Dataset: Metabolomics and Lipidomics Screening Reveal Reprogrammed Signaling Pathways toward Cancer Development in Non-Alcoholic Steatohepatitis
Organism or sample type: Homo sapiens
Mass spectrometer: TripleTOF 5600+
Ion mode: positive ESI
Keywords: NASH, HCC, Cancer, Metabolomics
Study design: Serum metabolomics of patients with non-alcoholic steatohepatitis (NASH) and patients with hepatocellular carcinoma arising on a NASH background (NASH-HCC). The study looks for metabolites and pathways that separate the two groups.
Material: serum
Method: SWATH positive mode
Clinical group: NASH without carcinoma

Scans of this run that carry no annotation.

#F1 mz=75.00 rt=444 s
51.0217; 2
53.0028; 6
58.0266; 2
58.8676; 2
59.0505; 100
60.0477; 7
60.0820; 2
61.0409; 16
65.0396; 3
69.0448; 19
70.0651; 7

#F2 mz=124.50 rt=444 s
57.0693; 12
58.0658; 80
59.0498; 36
59.0739; 19
65.0389; 20
70.0653; 13
71.0533; 11
72.0814; 9
73.0657; 11
77.0384; 12
91.0561; 26
114.0692; 9
118.0868; 100
121.0310; 16

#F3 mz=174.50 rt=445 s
70.0640; 28
98.0596; 64
105.0326; 28
120.0799; 33
128.0686; 27
135.0442; 29
146.0637; 24
149.0231; 55
154.1232; 39
161.0941; 28
162.1131; 100
163.0393; 30
163.1145; 24
170.0950; 22

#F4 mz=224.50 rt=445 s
85.0287; 100
93.0703; 17
143.0798; 15
146.0613; 20
149.0233; 67
159.0648; 18
165.0535; 25
177.1264; 16
187.0972; 45
188.0707; 33
205.1577; 71
214.1011; 14
219.1769; 19
220.1828; 31

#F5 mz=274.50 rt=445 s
84.0438; 9
91.0537; 6
95.0846; 4
121.0283; 5
129.0680; 8
130.0498; 37
136.0735; 6
147.0776; 7
149.0233; 100
150.0251; 10
180.1402; 8
205.0851; 8
265.1181; 10
265.1903; 8

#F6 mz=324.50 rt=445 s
86.0587; 24
135.1154; 37
164.1051; 25
189.0957; 22
220.1690; 100
221.1697; 21
277.1501; 25
290.1880; 54
291.1964; 17
303.0751; 28
304.2050; 20
305.2264; 68
318.1902; 17
321.1520; 23

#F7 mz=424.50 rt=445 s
385.2079; 9
395.2310; 4
399.1864; 4
402.2378; 4
404.1938; 8
407.1901; 3
409.1842; 100
410.1888; 32
411.1878; 25
412.1947; 6
416.2143; 4
419.2613; 5
419.7622; 4
420.2616; 4

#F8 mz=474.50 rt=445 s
147.0662; 23
221.0848; 39
341.0189; 79
342.0179; 22
369.1226; 36
429.0916; 46
445.1191; 69
445.2754; 33
446.1196; 29
447.1212; 25
455.2532; 24
463.2953; 100
464.2945; 31
469.2059; 56

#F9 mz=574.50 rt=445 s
471.2945; 28
476.3102; 45
497.2380; 30
552.3406; 31
556.3453; 98
557.2697; 41
557.3372; 67
559.3041; 55
560.3176; 40
561.3160; 32
568.3437; 53
569.3475; 28
570.2855; 39
572.3436; 100

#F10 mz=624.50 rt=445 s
355.0703; 39
574.3564; 17
586.3642; 16
610.1843; 74
610.3267; 21
611.1867; 36
612.1896; 24
612.3231; 96
613.3145; 39
614.3298; 24
615.3595; 17
616.3729; 100
617.3759; 36
618.3804; 16

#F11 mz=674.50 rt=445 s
341.0195; 17
429.0919; 23
596.3463; 12
598.3660; 12
651.3598; 11
653.3925; 15
654.3350; 100
655.3382; 47
656.3480; 76
657.3619; 19
668.3607; 31
669.3582; 14
670.3730; 51
672.3386; 32

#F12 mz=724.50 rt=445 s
642.3823; 78
683.4235; 65
684.4192; 58
698.4390; 47
705.4041; 83
706.0269; 46
706.3762; 58
707.4198; 63
709.4259; 100
710.4363; 46
713.3580; 45
715.8647; 37
721.3782; 87
722.3920; 45

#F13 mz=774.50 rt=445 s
727.4402; 10
744.4391; 9
750.4161; 25
751.4304; 28
752.4269; 9
753.4084; 24
754.4264; 10
755.4265; 10
756.4702; 14
765.4006; 100
766.4039; 43
767.4308; 95
768.4283; 51
769.4142; 18

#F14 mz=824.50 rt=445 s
749.4081; 100
803.3707; 98
804.4597; 65
806.4437; 73
808.4587; 62
809.4307; 53
810.4349; 59
811.4589; 67
812.5042; 56
814.4617; 67
816.4414; 62
817.4517; 68
821.4686; 76
822.4196; 62

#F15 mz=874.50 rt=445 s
838.5121; 19
839.5326; 6
850.4688; 10
851.4597; 9
852.4883; 10
854.5058; 11
860.4885; 100
861.4899; 49
862.4938; 24
863.4683; 11
864.4850; 14
865.4596; 11
866.4572; 11
872.4091; 7

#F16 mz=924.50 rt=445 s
865.5049; 44
903.4767; 36
905.4919; 100
906.4934; 68
908.4836; 88
909.2338; 45
909.4899; 72
910.4572; 57
911.4813; 65
913.4459; 45
915.4434; 35
918.4996; 63
920.5028; 39
921.4981; 33

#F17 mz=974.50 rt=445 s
949.5792; 21
957.4647; 22
958.4916; 15
959.4918; 16
960.5226; 18
960.6439; 14
961.5533; 28
962.5325; 30
965.4584; 21
966.2898; 31
966.4973; 23
968.4750; 20
971.5674; 66
972.5634; 100

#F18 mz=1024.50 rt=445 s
1001.5809; 65
1002.5336; 52
1003.5243; 100
1003.5996; 87
1005.5403; 81
1006.5120; 34
1006.5934; 34
1007.5212; 36
1011.5629; 42
1013.6187; 38
1018.3069; 35
1018.6044; 35
1021.5790; 50
1022.5530; 58

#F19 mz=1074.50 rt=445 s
657.2214; 39
1052.5876; 94
1053.6309; 74
1054.5953; 62
1055.5724; 37
1056.6464; 37
1057.0458; 50
1058.0239; 37
1059.2671; 37
1063.5249; 37
1068.5508; 37
1068.6246; 75
1069.5343; 50
1072.6205; 100

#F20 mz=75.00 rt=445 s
51.0212; 3
53.0027; 13
53.0385; 14
55.0553; 5
56.0502; 5
58.0632; 5
59.0501; 100
60.0501; 7
60.0820; 3
61.0402; 13
65.0389; 6
69.0454; 17
70.0665; 5

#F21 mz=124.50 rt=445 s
58.0640; 65
59.0481; 34
59.0723; 16
65.0378; 18
70.0654; 8
73.0635; 10
77.0379; 9
91.0515; 11
107.0767; 10
114.0622; 9
114.0908; 14
118.0855; 100
119.0891; 9
121.0281; 18

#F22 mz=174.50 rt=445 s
70.0674; 25
98.0619; 77
105.0339; 38
115.0555; 25
118.0783; 29
120.0835; 34
131.0558; 27
132.0854; 23
135.0470; 46
143.0748; 29
149.0248; 71
154.1259; 55
162.1152; 100
163.0423; 43

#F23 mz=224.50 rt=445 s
85.0287; 100
93.0700; 15
130.0722; 15
145.1011; 14
146.0610; 18
149.0242; 75
159.0654; 21
165.0584; 23
177.0553; 19
187.0993; 33
188.0721; 27
205.1606; 46
219.1746; 21
220.1806; 28

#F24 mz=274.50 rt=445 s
84.0443; 7
91.0549; 10
121.0277; 4
129.0668; 6
130.0496; 36
136.0763; 6
147.0748; 6
149.0232; 100
150.0254; 8
180.1395; 8
189.0939; 5
205.0879; 5
265.1184; 8
265.1889; 6

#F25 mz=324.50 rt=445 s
133.0858; 23
135.1165; 57
164.1057; 29
189.0950; 56
220.1704; 100
277.1465; 38
290.1868; 36
295.1556; 50
303.0760; 35
304.2036; 36
305.2216; 85
306.2022; 22
318.1887; 24
322.2084; 32

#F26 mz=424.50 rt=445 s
385.2109; 5
399.1891; 2
402.2341; 5
404.2002; 5
407.1874; 2
409.1865; 100
410.1929; 33
411.1867; 18
412.1881; 2
416.2166; 3
419.2699; 3
419.7608; 2
420.2635; 3
421.1711; 2

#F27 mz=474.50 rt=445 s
147.0674; 37
207.0344; 35
221.0860; 39
341.0216; 100
342.0198; 38
369.1287; 31
429.0923; 66
445.1246; 79
445.2775; 51
446.1285; 36
447.1239; 30
463.2952; 100
464.2983; 39
469.2093; 76

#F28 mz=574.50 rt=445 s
209.1284; 26
301.1917; 26
386.2473; 30
471.2949; 30
475.2952; 25
497.2389; 42
556.3508; 96
557.3649; 55
559.3074; 44
566.3307; 36
568.3397; 54
570.3152; 27
571.3642; 26
572.3439; 100

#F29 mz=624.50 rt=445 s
355.0717; 54
586.3594; 18
598.3604; 19
610.1863; 81
610.3232; 22
611.1879; 47
611.3436; 19
612.1846; 37
612.3221; 93
613.1829; 26
613.3266; 48
614.3378; 33
616.3774; 100
617.3724; 50

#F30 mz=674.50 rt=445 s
341.0284; 21
596.3472; 19
616.3799; 22
652.3773; 43
653.4038; 30
654.3359; 100
655.3420; 52
656.3648; 93
657.3594; 32
668.3709; 45
669.3754; 19
670.3681; 57
671.3998; 30
672.3405; 94

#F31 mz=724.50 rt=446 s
642.3891; 51
643.4016; 28
683.4169; 36
694.3826; 27
695.4244; 26
697.4432; 42
701.3683; 28
705.4030; 51
706.4015; 42
707.4033; 39
709.4229; 100
717.4034; 28
721.3956; 50
722.4032; 39

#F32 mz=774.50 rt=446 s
727.4424; 34
728.4451; 14
743.4365; 21
750.4331; 27
751.4372; 26
753.4195; 36
756.4681; 18
759.2364; 12
763.4454; 12
765.4032; 94
766.4114; 45
767.4356; 100
768.4371; 42
769.4363; 23

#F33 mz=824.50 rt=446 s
728.4184; 51
753.4384; 62
803.3681; 92
803.8926; 48
806.4612; 59
809.4468; 49
810.4730; 84
811.4264; 59
812.6048; 48
813.4318; 100
816.4575; 71
817.4623; 59
820.4688; 95
821.4368; 49

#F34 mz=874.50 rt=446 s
838.5185; 23
850.4673; 12
851.4835; 12
852.4966; 10
860.2841; 9
860.4839; 100
861.4913; 71
862.4915; 11
862.5369; 8
863.5024; 9
864.4923; 24
865.4882; 13
866.4683; 14
867.5363; 14

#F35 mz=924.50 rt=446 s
902.4795; 28
905.4991; 100
906.2557; 48
906.5071; 58
907.5001; 46
908.4609; 62
909.5145; 76
910.4349; 41
913.4553; 42
914.6078; 28
918.5556; 39
920.5248; 37
922.0132; 32
922.5113; 35

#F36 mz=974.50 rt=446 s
847.3066; 18
952.5111; 17
954.3763; 17
955.5208; 31
957.5284; 22
960.5457; 15
961.5370; 27
962.5457; 43
963.4685; 17
963.5511; 23
967.5271; 23
971.5500; 100
972.5785; 73
974.5076; 19

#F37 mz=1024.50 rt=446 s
1001.6296; 25
1003.5543; 77
1004.5467; 30
1005.5447; 100
1006.2787; 20
1006.5446; 66
1009.5683; 20
1013.5363; 20
1015.6238; 24
1017.5547; 26
1017.6445; 30
1018.5502; 19
1021.5468; 32
1022.5254; 18

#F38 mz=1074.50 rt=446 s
112.8948; 31
1053.5775; 75
1053.7654; 30
1055.5449; 30
1056.1874; 80
1056.6143; 81
1057.5634; 55
1060.6327; 40
1061.5225; 40
1063.5371; 40
1065.5524; 60
1066.4698; 40
1068.5739; 100
1072.6141; 60

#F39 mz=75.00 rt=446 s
50.0155; 3
51.0221; 4
53.0025; 12
56.0515; 3
57.0594; 3
58.0683; 5
59.0497; 100
60.0488; 5
60.0819; 6
61.0382; 20
65.0407; 3
69.0461; 11
70.0647; 5
72.0811; 3

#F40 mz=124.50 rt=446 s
55.0536; 6
57.0703; 6
58.0658; 61
59.0498; 13
59.0727; 30
65.0387; 17
70.0674; 9
73.0657; 7
77.0380; 9
91.0552; 7
114.0927; 8
118.0878; 100
119.0875; 6
121.0294; 7

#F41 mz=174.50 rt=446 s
70.0658; 23
77.0388; 27
98.0602; 44
105.0333; 44
107.0490; 20
135.0441; 27
149.0240; 69
154.1234; 51
157.0909; 22
158.0982; 21
162.1125; 100
163.0428; 23
164.1210; 24
170.0998; 26

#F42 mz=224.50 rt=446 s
85.0277; 100
93.0688; 17
146.0599; 20
149.0240; 62
159.0655; 25
161.0948; 18
165.0562; 17
187.0959; 42
188.0730; 29
205.1589; 47
206.1634; 19
217.1080; 20
219.1735; 21
220.1805; 20

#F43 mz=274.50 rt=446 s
84.0444; 6
91.0552; 6
130.0498; 34
136.0764; 6
147.0769; 8
149.0231; 100
150.0260; 12
180.1369; 10
189.0936; 7
205.0859; 11
239.1549; 4
265.1175; 14
265.1930; 7
266.1250; 4

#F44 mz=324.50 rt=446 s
135.1144; 35
189.0941; 71
220.1703; 100
221.1738; 22
277.1481; 75
290.1853; 47
295.1598; 47
303.0742; 47
304.0776; 21
305.2231; 81
317.1269; 21
318.1914; 21
321.1566; 36
322.2105; 22

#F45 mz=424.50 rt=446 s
385.2037; 5
402.2353; 4
404.1900; 4
407.1890; 3
409.1822; 100
410.1875; 34
411.1855; 18
412.1837; 3
416.2126; 3
419.2622; 3
419.7585; 2
420.2585; 3

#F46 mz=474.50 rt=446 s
147.0647; 31
221.0859; 34
341.0143; 65
429.0825; 34
445.1211; 51
445.2662; 40
446.1216; 34
455.2458; 32
459.2794; 31
462.1517; 28
463.2917; 100
464.3021; 29
469.2069; 64
472.2812; 38

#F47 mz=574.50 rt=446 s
476.2984; 47
497.2348; 56
553.2325; 38
556.3457; 91
557.2737; 37
557.3343; 47
558.2751; 47
559.3023; 37
561.3032; 43
568.3312; 69
569.3232; 45
570.2801; 45
571.3287; 55
572.3369; 100

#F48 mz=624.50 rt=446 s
355.0670; 52
356.0707; 19
586.3597; 20
598.3630; 19
601.3670; 24
602.3524; 19
610.1868; 90
611.1822; 37
612.1879; 33
612.3187; 90
613.3180; 39
614.3218; 33
616.3726; 100
617.3639; 37

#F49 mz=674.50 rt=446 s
341.0251; 18
429.0946; 14
616.3729; 16
652.3530; 41
653.3860; 21
654.3314; 100
655.3381; 44
656.3453; 97
657.3566; 21
668.3550; 35
669.3569; 21
670.3718; 50
671.3878; 29
672.3331; 58

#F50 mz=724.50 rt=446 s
642.3901; 55
683.4144; 26
684.4145; 27
703.4119; 30
704.4162; 27
705.3987; 100
706.0275; 28
706.3815; 28
707.4038; 38
709.4215; 88
710.4249; 50
711.3956; 49
721.3782; 77
722.3654; 33

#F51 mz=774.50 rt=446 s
727.4352; 14
750.4128; 32
751.4284; 27
753.3967; 33
754.4091; 16
760.2216; 10
761.3814; 8
763.4227; 17
764.4575; 10
765.3984; 98
766.4022; 49
767.4229; 100
768.4238; 45
769.4601; 8

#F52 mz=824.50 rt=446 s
776.4612; 46
803.4666; 59
804.4533; 100
806.3987; 64
806.4796; 66
807.4858; 47
808.4606; 83
809.4678; 95
810.4401; 76
813.4093; 81
816.4490; 62
817.3893; 52
820.5045; 48
821.4052; 50

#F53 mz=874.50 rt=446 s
836.4781; 8
838.5117; 16
839.5151; 12
850.4600; 11
852.4964; 24
853.4613; 9
854.5079; 16
857.7328; 9
860.4985; 100
861.4948; 55
862.4927; 30
863.5148; 10
864.4703; 24
866.4951; 9

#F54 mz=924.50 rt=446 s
902.4650; 27
905.5163; 71
906.4955; 61
907.4956; 41
908.2920; 35
908.5031; 83
909.4809; 31
910.4703; 27
912.4900; 100
915.4593; 38
920.5311; 38
921.5333; 35
922.4673; 31
922.5660; 31

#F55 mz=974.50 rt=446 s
949.5685; 26
951.5532; 42
954.4410; 29
955.5103; 29
957.9739; 24
960.5486; 37
961.5208; 39
961.8318; 34
962.1802; 33
963.5255; 79
964.5152; 31
967.5394; 34
971.5524; 100
972.5751; 55

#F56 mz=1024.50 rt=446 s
862.2731; 18
1002.5607; 59
1003.5400; 57
1004.4319; 25
1005.5242; 100
1006.5187; 47
1007.1774; 32
1011.5590; 55
1013.6056; 17
1014.6130; 17
1016.9424; 30
1017.5840; 21
1018.5314; 23
1021.4348; 17

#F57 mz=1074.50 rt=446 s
341.0412; 63
1054.8777; 73
1056.6101; 84
1057.6167; 100
1058.5190; 79
1058.6001; 74
1060.0358; 63
1061.5883; 58
1064.5481; 53
1064.9650; 53
1068.0272; 42
1068.6444; 90
1070.6271; 53
1072.1432; 58

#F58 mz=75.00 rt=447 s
51.0236; 4
53.0017; 10
53.0396; 4
56.0484; 3
58.8690; 5
59.0507; 100
60.0465; 5
60.0814; 6
61.0392; 17
68.0521; 3
69.0453; 15
70.0656; 3
72.0463; 3
73.0628; 3

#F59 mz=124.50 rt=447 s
51.0230; 11
55.0549; 11
57.0637; 10
58.0656; 87
59.0496; 41
59.0726; 24
65.0397; 25
70.0671; 14
73.0666; 20
77.0392; 25
91.0545; 12
107.0688; 16
118.0880; 100
121.0337; 12

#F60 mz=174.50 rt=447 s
59.0500; 25
69.0711; 28
70.0654; 32
77.0389; 48
91.0547; 27
98.0600; 53
105.0341; 100
120.0800; 44
121.0933; 28
135.0436; 42
149.0225; 75
154.1201; 45
162.1128; 89
170.0940; 29

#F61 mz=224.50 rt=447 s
85.0265; 80
117.0688; 20
149.0203; 64
159.0646; 26
161.0944; 21
165.0566; 27
169.0886; 25
187.0932; 40
188.0709; 34
205.1576; 100
206.1550; 28
217.1051; 28
219.1739; 26
220.1765; 34

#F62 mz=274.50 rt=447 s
84.0450; 6
91.0552; 5
95.0860; 3
130.0513; 27
136.0758; 4
145.0687; 3
147.0794; 4
149.0243; 100
150.0284; 12
180.1398; 6
189.0962; 6
205.0878; 6
265.1207; 7
265.1865; 8

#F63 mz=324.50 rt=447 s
135.1167; 40
189.0936; 74
190.0913; 28
220.1686; 100
277.1439; 88
290.1837; 44
295.1544; 62
298.1156; 29
303.0700; 34
305.1604; 28
305.2205; 60
317.1259; 29
321.1497; 30
322.2127; 33

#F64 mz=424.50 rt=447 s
185.1166; 5
295.0998; 2
385.2025; 4
395.2224; 2
402.2336; 4
404.1927; 6
407.1809; 3
409.1814; 100
410.1866; 25
411.1824; 16
416.2089; 3
419.2618; 3
419.7543; 3
420.2633; 2

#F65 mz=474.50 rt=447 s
147.0656; 33
221.0856; 33
295.1035; 34
341.0175; 80
369.1224; 35
429.0852; 53
445.1175; 93
445.2742; 55
455.2429; 60
457.2409; 33
463.2908; 100
469.2098; 58
471.2654; 35
472.2798; 46

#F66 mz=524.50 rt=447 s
281.0533; 100
282.0504; 28
489.2892; 31
501.2470; 91
502.2591; 29
503.1129; 33
503.2871; 34
505.2835; 34
506.3231; 29
511.2739; 39
513.2657; 41
515.2716; 73
517.2723; 24
519.1365; 32

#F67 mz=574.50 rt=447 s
471.2928; 44
476.3153; 35
552.3605; 30
556.3460; 100
557.2808; 44
557.3641; 41
559.2932; 59
560.2640; 32
560.3302; 32
563.3418; 46
568.3416; 67
569.3002; 38
570.3275; 60
572.3469; 77

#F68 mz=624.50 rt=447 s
355.0663; 36
356.0736; 17
601.3420; 19
610.1885; 82
610.3013; 32
611.1886; 34
612.1894; 30
612.3174; 100
613.1972; 20
613.3289; 34
614.3353; 23
615.3340; 18
616.3694; 89
617.3715; 34

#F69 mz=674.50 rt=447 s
429.0927; 18
596.3406; 17
645.3782; 18
651.3806; 15
652.3783; 26
653.3806; 17
654.3306; 100
655.3289; 19
656.3576; 53
658.3341; 22
661.4119; 14
668.3518; 34
670.3610; 44
672.3429; 33

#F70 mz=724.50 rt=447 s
624.3687; 38
642.3777; 67
643.3849; 34
684.4066; 32
705.3832; 54
707.4043; 66
709.4293; 100
710.4303; 57
711.4108; 42
712.4266; 33
717.4355; 36
720.4170; 40
721.3798; 68
722.3862; 47

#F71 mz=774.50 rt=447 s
727.4469; 13
743.4396; 10
750.4213; 32
751.4318; 30
752.4429; 9
753.3990; 29
754.4092; 17
757.4456; 9
758.2394; 11
765.4057; 100
766.4101; 49
767.4272; 90
768.4374; 48
769.4438; 16

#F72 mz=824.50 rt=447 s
728.4449; 45
749.4326; 91
767.4187; 55
793.4744; 47
794.4922; 100
795.5063; 47
804.5014; 69
807.4191; 94
808.4830; 98
809.4459; 50
810.4468; 63
811.4925; 51
816.4556; 89
817.4597; 50

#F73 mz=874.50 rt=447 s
838.5071; 40
839.5226; 21
850.4567; 13
853.4811; 10
854.5282; 16
855.5312; 10
856.5162; 9
860.4897; 100
861.4934; 56
862.4925; 26
864.4741; 24
865.4955; 11
866.4919; 15
867.5409; 10

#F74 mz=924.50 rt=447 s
903.5264; 64
904.5148; 42
905.4905; 34
906.4726; 76
906.5278; 43
907.2643; 36
907.4473; 30
907.5292; 35
908.2822; 39
908.4828; 100
909.4832; 73
910.4775; 59
917.5581; 32
922.4773; 38

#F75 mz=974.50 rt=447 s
882.3253; 23
950.5461; 51
951.6310; 21
953.4397; 24
957.5233; 33
959.5591; 30
961.5078; 20
961.5660; 47
962.5578; 32
965.5793; 36
970.5815; 33
971.3779; 18
971.5604; 100
972.5778; 94

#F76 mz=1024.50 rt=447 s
1002.5267; 26
1002.5737; 32
1003.5433; 100
1004.5522; 27
1005.5518; 98
1006.5728; 63
1007.5091; 27
1012.4709; 26
1014.6113; 37
1015.5455; 52
1016.5721; 39
1018.4807; 26
1022.3874; 26
1022.5273; 42

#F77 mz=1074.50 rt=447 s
112.8962; 33
274.0950; 41
341.0350; 29
1052.5619; 40
1054.4971; 33
1056.5723; 30
1056.6129; 47
1057.6421; 100
1058.5665; 33
1059.5981; 60
1065.1461; 30
1070.6289; 61
1071.4960; 80
1072.6104; 33

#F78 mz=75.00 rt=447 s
51.0234; 4
53.0022; 5
53.0376; 3
58.0652; 8
59.0507; 100
60.0516; 15
60.0799; 3
61.0253; 5
61.0399; 13
65.0397; 4
69.0448; 18
70.0665; 3
72.0787; 4
73.0806; 4

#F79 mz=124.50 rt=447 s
58.0659; 86
59.0505; 47
59.0726; 17
65.0395; 18
70.0654; 13
72.0805; 10
73.0660; 11
77.0396; 11
79.0536; 8
91.0545; 10
109.0119; 12
109.0687; 10
118.0888; 100
121.0285; 13

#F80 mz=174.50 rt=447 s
59.0484; 22
70.0641; 28
77.0373; 35
98.0584; 34
105.0316; 100
120.0796; 31
121.0263; 20
133.0646; 21
135.0426; 44
149.0223; 67
154.1222; 23
162.1105; 72
163.0397; 24
170.0942; 26

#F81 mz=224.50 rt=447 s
85.0280; 93
145.1003; 24
146.0607; 26
149.0222; 96
158.0324; 21
159.0642; 39
161.0952; 24
165.0549; 23
177.0536; 21
187.0958; 45
188.0684; 50
205.1557; 100
217.1042; 21
220.1762; 36

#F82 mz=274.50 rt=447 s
57.0685; 3
84.0435; 6
91.0538; 4
121.0297; 5
130.0497; 24
136.0759; 3
147.0746; 4
149.0232; 100
150.0269; 13
180.1376; 5
189.0935; 4
205.0842; 5
265.1186; 7
265.1868; 4

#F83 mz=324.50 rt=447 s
133.0882; 36
135.1165; 50
162.0891; 30
164.1049; 32
189.0943; 78
220.1676; 100
277.1448; 78
290.1851; 60
295.1564; 62
301.1332; 28
303.0735; 38
305.1697; 31
305.2224; 70
317.1286; 39

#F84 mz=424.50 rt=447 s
385.2066; 6
399.1916; 3
402.2336; 5
404.1918; 4
407.1905; 2
409.1836; 100
410.1902; 33
411.1860; 20
412.1854; 4
416.2113; 3
418.2480; 2
419.2673; 4
419.7595; 5
420.2662; 3

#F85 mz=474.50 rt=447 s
221.0827; 46
341.0193; 97
342.0165; 43
429.0872; 52
445.1204; 90
445.2762; 40
446.1137; 38
455.2484; 89
459.1718; 35
459.2929; 41
463.2880; 100
464.2916; 35
469.2025; 73
472.2717; 55

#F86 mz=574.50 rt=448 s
471.2950; 34
476.2966; 31
497.2473; 42
552.3124; 36
553.3431; 29
554.3286; 42
556.3515; 100
557.2679; 30
558.2728; 32
559.2960; 55
569.2903; 39
570.2858; 40
571.3091; 36
572.3365; 84

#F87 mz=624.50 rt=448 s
355.0706; 49
574.3607; 16
586.3654; 17
610.1791; 84
610.3253; 25
611.1808; 43
612.1824; 50
612.3193; 85
613.1828; 19
613.3331; 39
614.1718; 15
614.3238; 33
616.3722; 100
617.3654; 37

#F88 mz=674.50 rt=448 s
341.0200; 22
429.0860; 25
644.8848; 20
652.3611; 50
653.3827; 30
654.3275; 100
655.3390; 24
656.3569; 55
657.3594; 17
658.3448; 33
668.3531; 57
669.3423; 23
670.3596; 68
672.3391; 50

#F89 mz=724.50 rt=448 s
624.3821; 37
642.3925; 90
664.3790; 38
684.4170; 35
697.4344; 36
701.3793; 41
705.4161; 55
706.4128; 63
707.4028; 41
708.4231; 52
709.4349; 100
710.4224; 62
721.3752; 41
722.3853; 48

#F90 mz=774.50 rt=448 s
727.4377; 14
743.4330; 8
750.4305; 28
751.4301; 34
753.4164; 25
754.4140; 10
763.4420; 8
764.4499; 9
765.4080; 100
766.4031; 50
767.4337; 89
768.4347; 41
769.4318; 18
770.4351; 8

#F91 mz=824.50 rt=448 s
726.4025; 41
749.4186; 35
750.4250; 30
753.4573; 38
794.4747; 71
803.3728; 33
805.4168; 63
808.4976; 32
809.4425; 36
810.4553; 38
811.4362; 55
813.4479; 32
816.4665; 100
820.5019; 57
